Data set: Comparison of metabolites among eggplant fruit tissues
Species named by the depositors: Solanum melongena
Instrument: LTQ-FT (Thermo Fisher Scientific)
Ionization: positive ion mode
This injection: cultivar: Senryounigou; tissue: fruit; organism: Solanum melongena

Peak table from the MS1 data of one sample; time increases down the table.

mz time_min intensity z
377.044 40.07 9.0e2 -
609.268 40.11 1.8e3 -
721.481 40.16 3.3e3 1
754.539 40.16 2.0e3 -
728.523 40.16 1.5e3 -
810.395 40.16 1.2e3 -
1140.747 40.16 1.1e3 -
601.425 40.16 9.2e2 -
745.486 40.20 1.5e3 -
708.469 40.20 1.5e3 1
747.508 40.20 1.1e3 -
1124.512 40.20 8.6e2 -
810.851 40.20 7.1e2 -
686.451 40.20 7.0e2 -
687.496 40.25 2.4e3 -
551.854 40.25 1.8e3 -
834.522 40.25 1.7e3 -
1104.705 40.25 1.2e3 -
709.500 40.25 1.1e3 -
686.467 40.25 5.8e2 -
376.048 40.29 1.6e3 -
540.917 40.29 7.5e2 -
550.830 40.29 7.3e2 -
1118.899 40.29 6.5e2 -
763.532 40.33 1.7e3 -
607.266 40.33 1.4e3 -
1133.653 40.33 1.0e3 -
709.448 40.33 9.4e2 1
1119.599 40.33 9.2e2 -
236.180 40.33 6.6e2 -
236.176 40.33 4.8e2 -
377.023 40.33 4.3e2 -
508.275 40.38 2.2e3 -
934.646 40.38 1.7e3 1
1133.707 40.38 9.7e2 -
507.271 40.43 2.6e3 -
524.299 40.43 1.8e3 -
1124.711 40.43 1.7e3 -
1124.598 40.43 1.1e3 -
834.542 40.43 9.6e2 -
1124.780 40.43 6.6e2 -
739.475 40.47 1.4e3 -
712.499 40.47 1.3e3 -
1133.792 40.47 1.0e3 -
1140.569 40.47 8.3e2 -
1118.930 40.47 6.3e2 -
726.508 40.51 3.1e3 -
782.570 40.51 1.1e3 -
507.279 40.51 1.0e3 -
369.250 40.51 6.9e2 -
541.282 40.56 1.7e3 -
266.232 40.56 1.4e3 -
745.540 40.56 1.2e3 -
610.247 40.56 1.0e3 -
1123.787 40.56 6.5e2 -
740.550 40.56 5.2e2 -
1119.692 40.60 2.5e3 -
573.488 40.60 1.7e3 -
745.523 40.60 1.4e3 -
1118.628 40.60 1.3e3 -
1132.656 40.60 9.1e2 -
724.492 40.60 7.0e2 -
378.041 40.64 2.5e3 -
743.487 40.64 2.4e3 -
378.016 40.64 2.3e3 -
609.266 40.64 1.9e3 -
380.038 40.64 1.4e3 -
1119.781 40.68 1.6e3 -
609.229 40.68 1.4e3 1
540.627 40.68 8.3e2 -
1121.732 40.76 1.4e3 -
611.287 40.76 1.2e3 -
1140.703 40.79 1.7e3 -
1228.812 40.82 2.5e3 -
1101.637 40.82 2.0e3 -
609.267 40.82 1.8e3 -
907.525 40.82 1.6e3 -
454.259 40.82 1.6e3 -
1147.757 40.82 1.4e3 -
1118.855 40.82 1.2e3 -
173.442 40.85 3.1e3 -
907.633 40.85 2.8e3 -
173.442 40.85 2.4e3 -
1123.510 40.85 1.5e3 -
173.448 40.88 2.7e3 3
260.676 40.88 2.4e3 -
227.150 40.88 2.3e3 -
173.440 40.88 2.2e3 -
260.179 40.88 2.1e3 -
173.446 40.88 2.0e3 -
1494.527 40.88 2.0e3 -
1139.699 40.88 1.9e3 -
1139.563 40.88 1.7e3 1
260.152 40.88 1.3e3 -
151.432 40.88 1.2e3 -
227.138 40.88 1.1e3 -
260.659 40.88 8.5e2 -
236.184 40.92 3.0e3 -
1265.839 40.92 2.3e3 -
260.673 40.92 2.1e3 -
519.819 40.92 2.1e3 -
376.048 40.92 1.8e3 -
173.782 40.92 1.7e3 -
227.136 40.92 1.3e3 -
1119.481 40.92 7.4e2 3
1257.840 40.95 2.6e3 -
754.513 40.95 2.2e3 -
520.403 40.95 2.0e3 -
227.148 40.95 1.8e3 -
173.448 40.95 1.8e3 -
520.234 40.95 1.7e3 -
454.320 40.95 1.6e3 -
520.227 40.95 1.4e3 -
746.494 40.95 1.3e3 -
521.449 40.95 9.5e2 -
173.445 40.98 3.0e3 3
1226.796 40.98 2.1e3 1
1204.811 41.01 2.6e3 1
832.624 41.01 2.4e3 -
756.572 41.04 1.7e3 -
1102.583 41.04 1.2e3 -
1264.835 41.08 2.1e3 -
1119.780 41.08 1.7e3 -
266.232 41.08 1.2e3 -
377.044 41.08 1.2e3 -
1118.862 41.11 1.3e3 -
609.243 41.11 1.2e3 -
480.308 41.15 3.3e3 -
743.485 41.15 1.7e3 -
712.499 41.15 1.4e3 -
551.853 41.19 1.9e3 -
811.917 41.19 1.8e3 -
610.308 41.19 8.1e2 -
378.015 41.23 2.0e3 -
308.001 41.23 1.2e3 -
810.852 41.23 9.0e2 -
739.485 41.23 7.7e2 -
391.288 41.23 5.6e2 -
381.035 41.27 1.9e3 -
609.267 41.27 1.6e3 -
1124.595 41.27 1.0e3 -
1135.751 41.27 9.4e2 -
738.434 41.27 9.1e2 -
380.027 41.27 8.9e2 -
714.519 41.27 7.9e2 -
309.998 41.27 5.5e2 -
745.465 41.31 1.4e3 -
810.942 41.31 1.3e3 -
304.646 41.31 6.3e2 -
738.529 41.35 2.2e3 1
249.206 41.35 1.3e3 -
810.394 41.35 1.0e3 -
1139.524 41.35 6.4e2 -
236.184 41.40 2.4e3 -
687.496 41.40 2.3e3 -
541.281 41.40 1.8e3 -
1118.637 41.40 1.7e3 -
834.542 41.40 1.1e3 -
540.959 41.40 5.8e2 -
378.015 41.44 1.7e3 -
810.873 41.44 1.6e3 2
1104.709 41.44 1.2e3 -
1102.645 41.44 1.0e3 -
189.015 41.44 9.7e2 -
709.447 41.44 9.4e2 -
685.499 41.44 7.3e2 -
609.373 41.44 7.3e2 -
763.533 41.49 1.8e3 -
380.038 41.49 1.6e3 -
1147.759 41.49 1.4e3 -
1123.553 41.49 1.2e3 -
1123.763 41.49 8.4e2 -
755.567 41.54 2.7e3 -
1102.751 41.54 1.7e3 -
1133.708 41.54 1.4e3 -
470.358 41.54 1.2e3 -
611.287 41.54 1.0e3 -
638.439 41.54 9.9e2 -
709.499 41.54 9.1e2 -
810.460 41.58 1.3e3 -
609.269 41.58 1.2e3 -
1132.703 41.58 1.2e3 -
1118.551 41.58 1.1e3 -
574.492 41.58 1.0e3 -
714.475 41.58 6.8e2 -
917.624 41.58 5.7e2 -
685.417 41.58 5.7e2 -
762.529 41.63 3.2e3 -
1124.711 41.63 2.2e3 -
810.327 41.63 1.3e3 -
188.017 41.63 1.2e3 -
1124.556 41.63 1.2e3 -
740.546 41.63 1.1e3 -
738.486 41.63 1.1e3 -
1123.818 41.63 8.7e2 -
1118.776 41.67 2.7e3 -
378.016 41.67 2.0e3 -
1120.754 41.67 1.9e3 -
376.019 41.67 1.8e3 -
935.649 41.67 1.5e3 -
1123.733 41.67 1.5e3 1
650.440 41.67 1.1e3 -
295.230 41.67 1.1e3 -
1132.831 41.67 1.0e3 -
601.425 41.67 9.2e2 -
1101.828 41.72 9.5e2 1
405.197 41.72 9.2e2 -
713.512 41.72 8.8e2 -
834.521 41.76 1.5e3 -
1120.698 41.76 1.2e3 -
608.775 41.76 1.1e3 -
1133.789 41.76 9.1e2 -
188.018 41.76 8.4e2 -
811.444 41.76 7.9e2 -
780.513 41.76 6.1e2 -
379.044 41.76 6.1e2 -
702.526 41.76 5.7e2 -
738.394 41.76 4.8e2 -
609.329 41.76 4.8e2 -
583.415 41.81 2.1e3 -
685.448 41.81 1.6e3 1
610.259 41.81 1.1e3 -
1132.651 41.81 8.2e2 -
584.418 41.85 1.6e3 -
755.542 41.85 1.1e3 -
482.324 41.90 1.6e3 -
756.573 41.90 1.5e3 -
724.491 41.90 1.4e3 -
376.019 41.95 1.9e3 -
745.523 41.95 1.5e3 -
740.489 41.95 8.2e2 -
610.299 41.95 7.4e2 -
726.508 41.99 3.2e3 1
1123.510 41.99 1.3e3 -
1132.617 41.99 6.9e2 -
540.594 41.99 6.4e2 -
685.498 41.99 5.8e2 -
1102.644 42.07 8.8e2 -
379.031 42.07 7.3e2 -
685.419 42.07 5.5e2 -
173.447 42.11 1.0e3 -
117.589 42.11 9.8e2 -
743.487 42.15 2.1e3 -
498.283 42.15 1.8e3 -
1104.705 42.15 1.7e3 -
378.045 42.15 1.2e3 -
188.018 42.15 1.0e3 -
260.171 42.19 3.0e3 2
1264.834 42.19 1.7e3 1
260.160 42.19 1.7e3 -
1132.705 42.19 1.7e3 -
260.667 42.19 1.6e3 -
1204.812 42.19 1.4e3 -
260.175 42.19 1.4e3 -
260.173 42.19 1.2e3 -
1133.662 42.19 9.7e2 -
260.162 42.19 9.6e2 -
1119.637 42.19 9.6e2 -
686.455 42.19 7.2e2 -
520.296 42.22 2.5e3 -
521.305 42.22 2.0e3 -
1229.817 42.22 1.9e3 -
1139.699 42.22 1.8e3 -
1102.617 42.22 1.6e3 -
1494.525 42.22 1.5e3 -
260.159 42.22 1.5e3 -
173.444 42.22 1.3e3 -
1119.601 42.22 1.1e3 -
1103.754 42.22 8.2e2 -
1123.786 42.22 8.1e2 -
480.308 42.26 2.7e3 -
541.281 42.26 2.4e3 -
1119.779 42.26 1.9e3 -
745.541 42.26 1.4e3 -
520.395 42.26 1.2e3 -
709.447 42.26 1.2e3 -
1139.569 42.26 1.2e3 -
260.157 42.26 1.1e3 -
260.677 42.26 8.0e2 -
1142.661 42.30 1.8e3 -
1101.637 42.30 1.5e3 -
1227.803 42.30 1.3e3 -
470.357 42.30 1.2e3 -
1124.510 42.30 9.7e2 -
378.050 42.30 7.7e2 -
1118.851 42.34 1.4e3 -
1132.791 42.34 1.3e3 -
740.565 42.34 1.1e3 -
685.433 42.34 6.3e2 -
810.961 42.38 1.2e3 -
1140.571 42.38 1.0e3 -
1141.618 42.38 8.2e2 -
1119.662 42.38 8.1e2 -
376.053 42.38 7.1e2 -
1119.691 42.42 2.7e3 -
521.378 42.42 1.3e3 -
266.232 42.42 1.1e3 -
762.566 42.42 6.4e2 -
740.500 42.46 7.1e2 -
741.509 42.46 6.8e2 -
1123.707 42.50 2.5e3 -
811.444 42.50 6.6e2 -
1132.613 42.50 6.5e2 -
1123.552 42.54 1.2e3 1
756.574 42.54 1.1e3 -
742.530 42.54 1.1e3 -
609.294 42.58 2.8e3 -
872.537 42.58 1.5e3 -
304.641 42.58 1.4e3 -
380.027 42.58 9.9e2 -
1119.599 42.58 6.1e2 -
573.488 42.62 2.0e3 -
745.486 42.62 1.4e3 -
1120.757 42.62 1.2e3 -
1119.556 42.67 1.2e3 -
722.483 42.67 1.1e3 -
379.031 42.67 1.1e3 -
593.515 42.67 9.8e2 -
188.017 42.67 8.0e2 -
811.355 42.67 7.2e2 -
295.227 42.72 1.8e3 -
1123.597 42.72 1.2e3 -
1141.707 42.72 8.5e2 -
741.551 42.72 7.9e2 -
378.040 42.76 2.5e3 -
1124.737 42.76 1.0e3 -
1102.581 42.76 9.8e2 -
1125.713 42.76 9.2e2 -
1124.513 42.76 8.4e2 -
810.326 42.76 8.1e2 2
810.351 42.76 7.1e2 -
709.516 42.81 7.2e2 -
1133.661 42.85 1.1e3 -
1123.764 42.85 9.9e2 -
380.027 42.85 7.5e2 -
376.019 42.90 2.0e3 -
1142.663 42.95 1.2e3 -
740.547 42.95 1.1e3 -
559.342 42.95 9.3e2 -
780.512 42.95 9.1e2 -
740.448 42.95 9.0e2 -
610.309 42.95 7.6e2 -
1118.550 42.95 7.5e2 -
377.044 42.95 6.2e2 -
745.446 42.95 4.4e2 -
1125.682 42.99 2.6e3 -
1118.775 42.99 2.6e3 -
376.032 42.99 1.9e3 -
306.735 42.99 8.8e2 -
741.502 42.99 6.0e2 -
595.472 43.13 1.0e3 -
613.471 43.18 1.8e3 -
555.315 43.18 1.1e3 -
742.529 43.18 8.8e2 -
736.515 43.18 8.7e2 -
685.512 43.18 5.7e2 -
590.330 43.22 2.9e3 -
780.568 43.22 1.0e3 -
736.472 43.22 8.4e2 -
716.523 43.22 8.0e2 -
555.262 43.22 7.6e2 -
937.470 43.22 7.2e2 -
776.479 43.22 6.1e2 -
295.220 43.22 4.9e2 -
573.282 43.26 2.2e3 1
614.461 43.26 2.0e3 1
555.304 43.26 1.4e3 -
555.283 43.26 1.1e3 -
609.267 43.26 1.1e3 -
1101.826 43.26 1.0e3 -
954.691 43.26 9.5e2 -
555.252 43.26 8.9e2 -
775.496 43.31 2.6e3 -
757.525 43.31 1.9e3 -
775.519 43.31 1.9e3 -
1133.659 43.31 1.5e3 -
1145.605 43.31 1.4e3 -
776.564 43.31 1.3e3 -
655.513 43.31 1.3e3 -
1118.551 43.31 1.1e3 -
573.271 43.31 1.0e3 -
306.749 43.31 8.8e2 -
198.185 43.31 8.4e2 -
266.232 43.31 7.9e2 -
937.501 43.31 5.9e2 -
956.622 43.35 2.9e3 -
937.627 43.35 1.1e3 -
727.527 43.35 7.1e2 -
613.421 43.35 6.2e2 -
746.527 43.35 6.0e2 -
954.556 43.39 2.9e3 -
1135.749 43.39 1.8e3 -
775.579 43.39 1.7e3 1
1102.537 43.39 1.3e3 -
959.572 43.39 1.2e3 -
885.553 43.39 1.2e3 -
614.435 43.39 9.6e2 -
1132.568 43.39 8.4e2 -
654.510 43.43 3.3e3 -
306.735 43.43 2.1e3 2
